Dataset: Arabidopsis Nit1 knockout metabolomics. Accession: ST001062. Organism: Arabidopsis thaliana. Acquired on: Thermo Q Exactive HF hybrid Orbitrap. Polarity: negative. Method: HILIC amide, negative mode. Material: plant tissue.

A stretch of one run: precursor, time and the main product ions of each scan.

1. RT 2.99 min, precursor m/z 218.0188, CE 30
Abundant (over 30%): 56.726, 60.315, 87.112, 125.733, 129.154, 129.852, 144.407.

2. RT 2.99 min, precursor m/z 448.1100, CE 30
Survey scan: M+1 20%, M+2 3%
Abundant (over 30%): 61.987.

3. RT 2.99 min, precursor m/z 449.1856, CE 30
Abundant (over 30%): 61.987.

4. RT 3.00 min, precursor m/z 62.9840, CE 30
Abundant (over 30%): 62.984, 62.991.

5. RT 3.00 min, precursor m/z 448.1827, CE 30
Abundant (over 30%): 61.987.

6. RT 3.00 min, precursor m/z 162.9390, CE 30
Abundant (over 30%): 61.987. Less abundant (10 to 30%): 116.920.

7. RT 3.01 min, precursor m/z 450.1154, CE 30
Abundant (over 30%): 61.987. Low abundance (up to 10%): 63.991.

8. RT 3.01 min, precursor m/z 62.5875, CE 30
Abundant (over 30%): 61.987. Low abundance (up to 10%): 62.984, 62.991.

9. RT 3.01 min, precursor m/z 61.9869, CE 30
Abundant (over 30%): 61.987.

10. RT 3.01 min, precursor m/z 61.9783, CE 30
Abundant (over 30%): 61.987.

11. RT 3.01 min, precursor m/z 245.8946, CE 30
Abundant (over 30%): 61.987, 199.901, 245.895.

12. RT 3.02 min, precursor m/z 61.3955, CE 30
Abundant (over 30%): 61.393, 61.397, 61.578, 61.590, 61.851, 61.855.

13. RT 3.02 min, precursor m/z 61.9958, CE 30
Abundant (over 30%): 61.987.

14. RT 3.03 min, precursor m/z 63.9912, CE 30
Abundant (over 30%): 63.991.

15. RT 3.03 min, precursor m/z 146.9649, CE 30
Abundant (over 30%): 61.987.

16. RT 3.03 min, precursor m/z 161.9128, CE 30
Abundant (over 30%): 115.920. Less abundant (10 to 30%): 161.913. Low abundance (up to 10%): 61.987.

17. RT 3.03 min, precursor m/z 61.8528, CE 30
Abundant (over 30%): 61.987.

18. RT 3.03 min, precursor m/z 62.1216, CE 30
Abundant (over 30%): 61.987.

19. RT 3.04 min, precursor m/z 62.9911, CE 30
Abundant (over 30%): 62.984. Less abundant (10 to 30%): 62.991.

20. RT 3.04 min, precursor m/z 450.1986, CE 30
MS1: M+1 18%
Abundant (over 30%): 61.987. Low abundance (up to 10%): 63.991.

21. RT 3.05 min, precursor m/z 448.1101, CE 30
Abundant (over 30%): 61.987.

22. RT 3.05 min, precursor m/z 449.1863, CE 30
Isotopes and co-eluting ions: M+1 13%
Abundant (over 30%): 61.987.

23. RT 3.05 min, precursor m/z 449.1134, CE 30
Abundant (over 30%): 61.987.

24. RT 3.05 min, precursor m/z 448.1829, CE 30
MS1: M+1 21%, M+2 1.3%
Abundant (over 30%): 61.987.

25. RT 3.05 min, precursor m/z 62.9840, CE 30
Abundant (over 30%): 62.984, 62.991.

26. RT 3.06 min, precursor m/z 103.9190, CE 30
Abundant (over 30%): 103.919.

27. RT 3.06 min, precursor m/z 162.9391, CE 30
Abundant (over 30%): 61.987. Less abundant (10 to 30%): 116.920.

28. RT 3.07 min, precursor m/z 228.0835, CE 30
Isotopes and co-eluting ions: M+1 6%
Abundant (over 30%): 61.987.

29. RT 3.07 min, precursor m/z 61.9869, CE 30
Abundant (over 30%): 61.987.

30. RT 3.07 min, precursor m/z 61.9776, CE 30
Abundant (over 30%): 61.987.

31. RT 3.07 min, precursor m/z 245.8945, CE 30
Abundant (over 30%): 61.987, 199.901, 245.895.

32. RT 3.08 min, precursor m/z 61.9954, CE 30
Abundant (over 30%): 61.987.

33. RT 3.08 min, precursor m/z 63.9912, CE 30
Abundant (over 30%): 63.991.

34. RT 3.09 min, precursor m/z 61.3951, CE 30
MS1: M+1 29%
Abundant (over 30%): 61.394, 61.578, 61.853. Less abundant (10 to 30%): 61.723.

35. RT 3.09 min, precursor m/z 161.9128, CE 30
Abundant (over 30%): 115.920. Less abundant (10 to 30%): 161.913. Low abundance (up to 10%): 61.987.

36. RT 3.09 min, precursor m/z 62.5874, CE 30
Abundant (over 30%): 61.987. Low abundance (up to 10%): 62.984, 62.991.

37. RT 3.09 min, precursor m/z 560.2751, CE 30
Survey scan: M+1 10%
Abundant (over 30%): 61.987. Less abundant (10 to 30%): 228.084.

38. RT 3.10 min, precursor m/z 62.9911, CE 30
Abundant (over 30%): 62.984, 62.991.

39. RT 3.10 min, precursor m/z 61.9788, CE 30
Abundant (over 30%): 61.987.

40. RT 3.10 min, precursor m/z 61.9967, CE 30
Abundant (over 30%): 61.987.

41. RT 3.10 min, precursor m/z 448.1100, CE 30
Abundant (over 30%): 61.987.

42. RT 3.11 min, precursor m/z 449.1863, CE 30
Abundant (over 30%): 61.987.

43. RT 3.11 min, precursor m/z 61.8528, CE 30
Abundant (over 30%): 61.987.

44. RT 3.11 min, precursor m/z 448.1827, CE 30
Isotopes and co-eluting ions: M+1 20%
Abundant (over 30%): 61.987.

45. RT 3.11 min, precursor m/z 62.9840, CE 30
Abundant (over 30%): 62.984. Less abundant (10 to 30%): 62.991.

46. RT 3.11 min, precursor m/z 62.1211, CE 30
Abundant (over 30%): 61.987.

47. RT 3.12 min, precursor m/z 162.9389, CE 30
Abundant (over 30%): 61.987. Less abundant (10 to 30%): 116.920.

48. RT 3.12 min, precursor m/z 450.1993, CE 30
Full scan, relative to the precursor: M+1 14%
Abundant (over 30%): 61.987. Low abundance (up to 10%): 63.991.

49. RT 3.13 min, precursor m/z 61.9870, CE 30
Abundant (over 30%): 61.987.

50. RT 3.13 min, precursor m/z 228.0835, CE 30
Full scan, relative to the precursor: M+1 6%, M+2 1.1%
Abundant (over 30%): 61.987.

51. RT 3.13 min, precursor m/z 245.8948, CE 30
Abundant (over 30%): 61.987, 199.901, 245.895.

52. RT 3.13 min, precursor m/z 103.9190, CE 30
Abundant (over 30%): 103.919. Low abundance (up to 10%): 103.940.

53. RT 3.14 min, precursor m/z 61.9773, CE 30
Abundant (over 30%): 61.987.

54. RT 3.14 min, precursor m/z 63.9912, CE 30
Abundant (over 30%): 63.991.

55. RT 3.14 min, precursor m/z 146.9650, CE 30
Abundant (over 30%): 61.987.

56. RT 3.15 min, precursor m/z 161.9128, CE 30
Abundant (over 30%): 115.920. Less abundant (10 to 30%): 161.913. Low abundance (up to 10%): 61.987.

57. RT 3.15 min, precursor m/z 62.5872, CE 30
Abundant (over 30%): 61.987. Low abundance (up to 10%): 62.984, 62.991.

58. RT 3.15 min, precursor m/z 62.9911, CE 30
Abundant (over 30%): 62.984, 62.991.

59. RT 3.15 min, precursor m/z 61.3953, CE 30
Abundant (over 30%): 61.395, 61.854. Less abundant (10 to 30%): 61.578.

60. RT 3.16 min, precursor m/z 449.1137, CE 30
Abundant (over 30%): 61.987.

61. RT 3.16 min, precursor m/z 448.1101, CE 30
Abundant (over 30%): 61.987.

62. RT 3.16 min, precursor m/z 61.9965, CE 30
Abundant (over 30%): 61.987.

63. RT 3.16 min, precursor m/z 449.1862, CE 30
Abundant (over 30%): 61.987.

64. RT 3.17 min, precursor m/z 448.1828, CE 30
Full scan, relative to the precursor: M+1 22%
Abundant (over 30%): 61.987.

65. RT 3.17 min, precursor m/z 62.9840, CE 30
Abundant (over 30%): 62.984, 62.991.

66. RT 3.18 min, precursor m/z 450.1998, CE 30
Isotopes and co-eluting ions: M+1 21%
Abundant (over 30%): 61.987. Low abundance (up to 10%): 63.991.

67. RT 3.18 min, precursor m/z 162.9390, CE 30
Abundant (over 30%): 61.987. Less abundant (10 to 30%): 116.920.

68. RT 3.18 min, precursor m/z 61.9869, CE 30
Abundant (over 30%): 61.987.

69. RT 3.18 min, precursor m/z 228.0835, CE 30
Abundant (over 30%): 61.987.

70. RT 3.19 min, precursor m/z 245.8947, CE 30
Abundant (over 30%): 61.987, 199.901, 245.895.

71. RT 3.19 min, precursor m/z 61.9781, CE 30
Abundant (over 30%): 61.987.

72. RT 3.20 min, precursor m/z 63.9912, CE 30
Abundant (over 30%): 63.991.

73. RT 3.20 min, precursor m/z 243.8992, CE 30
Abundant (over 30%): 61.987, 197.906, 243.899.

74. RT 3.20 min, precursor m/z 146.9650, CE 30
Abundant (over 30%): 61.987.

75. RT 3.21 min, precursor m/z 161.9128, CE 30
Abundant (over 30%): 115.920. Less abundant (10 to 30%): 161.913. Low abundance (up to 10%): 61.987.

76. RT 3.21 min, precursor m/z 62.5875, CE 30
Abundant (over 30%): 61.987. Low abundance (up to 10%): 62.984, 62.991.

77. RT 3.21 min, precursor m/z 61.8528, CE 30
Abundant (over 30%): 61.987.

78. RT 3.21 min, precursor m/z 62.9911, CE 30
Abundant (over 30%): 62.984, 62.991.

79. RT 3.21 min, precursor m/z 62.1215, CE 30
Abundant (over 30%): 61.987.

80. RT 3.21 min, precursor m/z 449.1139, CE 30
Abundant (over 30%): 61.987.

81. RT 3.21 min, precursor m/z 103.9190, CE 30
Abundant (over 30%): 103.919. Low abundance (up to 10%): 103.898.

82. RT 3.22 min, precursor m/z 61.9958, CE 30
Abundant (over 30%): 61.987.

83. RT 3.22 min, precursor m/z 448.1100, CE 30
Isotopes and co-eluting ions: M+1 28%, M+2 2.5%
Abundant (over 30%): 61.987.

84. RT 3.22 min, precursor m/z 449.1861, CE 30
Abundant (over 30%): 61.987.

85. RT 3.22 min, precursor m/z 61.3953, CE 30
Abundant (over 30%): 61.394, 61.851, 61.855. Less abundant (10 to 30%): 61.420.

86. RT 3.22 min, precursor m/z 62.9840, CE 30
Abundant (over 30%): 62.984, 62.991.

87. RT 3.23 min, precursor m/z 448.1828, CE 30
Abundant (over 30%): 61.987.

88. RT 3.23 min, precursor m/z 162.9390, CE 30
Abundant (over 30%): 61.987. Less abundant (10 to 30%): 116.920.

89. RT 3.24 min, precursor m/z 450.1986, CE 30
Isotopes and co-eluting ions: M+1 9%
Abundant (over 30%): 61.987. Low abundance (up to 10%): 63.991.

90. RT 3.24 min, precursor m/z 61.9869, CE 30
Abundant (over 30%): 61.987.

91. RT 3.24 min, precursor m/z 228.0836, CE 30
Abundant (over 30%): 61.987.
